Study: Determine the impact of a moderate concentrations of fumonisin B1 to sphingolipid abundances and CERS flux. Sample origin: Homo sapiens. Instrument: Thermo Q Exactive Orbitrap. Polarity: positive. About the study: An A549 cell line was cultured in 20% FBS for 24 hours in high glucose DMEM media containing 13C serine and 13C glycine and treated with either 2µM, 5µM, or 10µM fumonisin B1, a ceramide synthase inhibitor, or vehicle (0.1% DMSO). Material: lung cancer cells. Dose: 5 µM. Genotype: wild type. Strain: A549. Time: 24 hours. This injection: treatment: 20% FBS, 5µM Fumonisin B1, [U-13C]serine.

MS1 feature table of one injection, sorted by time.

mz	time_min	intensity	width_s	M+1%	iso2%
983.806	14.56	1.8e5	21	-	-
587.586	14.60	4.9e5	5	36	-
341.305	14.60	3.1e5	7	27	-
647.559	14.61	8.6e5	6	43	12
856.680	14.61	5.4e5	7	56	78
780.760	14.61	1.8e5	37	-	-
607.567	14.62	1.5e6	6	46	9
642.604	14.62	1.1e6	6	40	9
936.803	14.62	5.3e5	25	57	-
912.803	14.62	3.4e5	33	71	-
862.787	14.63	1.4e6	31	62	22
867.744	14.63	2.4e5	19	-	-
1466.916	14.65	2.1e5	9	56	-
1400.970	14.66	7.2e5	8	48	19
1421.948	14.67	1.4e6	9	94	50
894.694	14.67	7.3e5	17	59	-
1443.930	14.67	5.1e5	9	81	53
656.583	14.67	3.8e5	8	-	-
1465.912	14.68	1.9e5	9	-	-
1378.978	14.68	1.6e5	7	-	-
1399.966	14.69	8.6e5	9	-	-
893.743	14.70	1.7e5	10	-	-
874.718	14.71	8.7e5	16	19	-
634.651	14.71	3.7e5	6	51	-
892.740	14.73	2.7e5	10	-	-
897.828	14.73	1.7e5	14	51	-
594.551	14.74	1.1e6	15	40	9
888.748	14.74	5.1e5	15	67	-
556.535	14.75	3.8e5	16	-	-
907.759	14.75	1.8e5	29	-	-
920.709	14.77	8.5e5	11	53	-
866.813	14.78	6.0e5	16	-	-
653.665	14.78	3.9e5	6	-	-
557.539	14.78	1.6e5	14	-	-
980.772	14.78	1.6e5	13	79	39
652.662	14.78	4.4e5	6	-	-
676.649	14.78	3.8e5	6	38	-
654.668	14.79	1.4e6	6	40	11
882.687	14.79	2.5e5	7	51	-
901.736	14.79	1.9e5	12	-	-
946.727	14.80	3.1e5	9	72	-
696.688	14.80	1.7e5	7	59	-
668.620	14.81	4.3e5	10	55	-
633.582	14.81	3.6e5	8	45	-
880.680	14.81	1.9e5	6	68	-
673.575	14.82	3.1e5	8	-	-
1409.948	14.83	2.8e5	9	84	54
1387.966	14.83	1.8e5	9	78	-
1404.993	14.84	5.8e5	9	87	42
920.313	14.84	3.3e5	6	87	72
829.803	14.84	2.1e5	17	-	-
1000.834	14.85	4.8e5	24	75	-
1665.461	14.85	2.5e5	5	104	93
1467.009	14.85	2.4e5	9	87	-
678.667	14.87	2.9e5	6	37	-
865.699	14.88	2.3e5	13	29	-
1471.958	14.88	2.1e5	10	-	-
863.693	14.89	1.1e6	10	-	-
885.674	14.89	8.2e5	12	-	-
887.680	14.89	2.1e5	11	-	-
1425.982	14.90	5.5e5	9	-	-
1447.964	14.91	1.0e6	9	90	48
956.865	14.91	4.2e5	40	-	-
1024.834	14.91	4.0e5	23	-	-
1469.946	14.91	3.7e5	8	-	-
886.677	14.92	5.3e5	12	-	-
906.758	14.92	3.0e5	43	-	-
1491.928	14.92	1.6e5	10	102	74
864.696	14.92	7.2e5	10	-	-
1426.986	14.92	4.6e5	9	61	-
648.657	14.93	8.0e5	6	43	-
974.819	14.93	6.6e5	84	-	-
1470.949	14.93	3.7e5	9	-	-
646.650	14.93	3.7e5	6	-	-
664.661	14.93	2.9e5	7	61	-
1025.838	14.93	2.9e5	19	-	-
647.654	14.93	2.6e5	6	-	-
957.868	14.93	2.5e5	42	-	-
686.643	14.93	2.0e5	6	-	-
922.727	14.94	1.5e6	10	59	22
666.667	14.94	5.8e5	6	43	9
688.649	14.94	4.1e5	6	42	-
699.590	14.94	1.7e5	9	-	-
1054.881	14.94	1.6e5	27	-	-
944.709	14.96	2.4e5	9	66	-
688.603	14.97	9.5e5	12	-	-
694.635	14.97	3.1e5	8	42	-
822.829	14.97	1.6e5	10	-	-
659.598	14.98	2.1e5	9	34	-
693.559	14.98	4.1e5	12	60	-
1028.866	14.99	2.2e5	25	-	-
1139.822	14.99	1.6e5	9	71	-
900.754	14.99	1.6e5	19	-	-
829.726	15.00	1.1e6	16	63	21
884.777	15.00	9.2e5	29	30	-
689.607	15.00	5.0e5	12	-	-
579.535	15.00	4.1e5	24	41	-
799.680	15.01	5.3e5	13	52	-
1004.866	15.01	5.2e5	71	74	-
1375.966	15.01	4.2e5	8	79	39
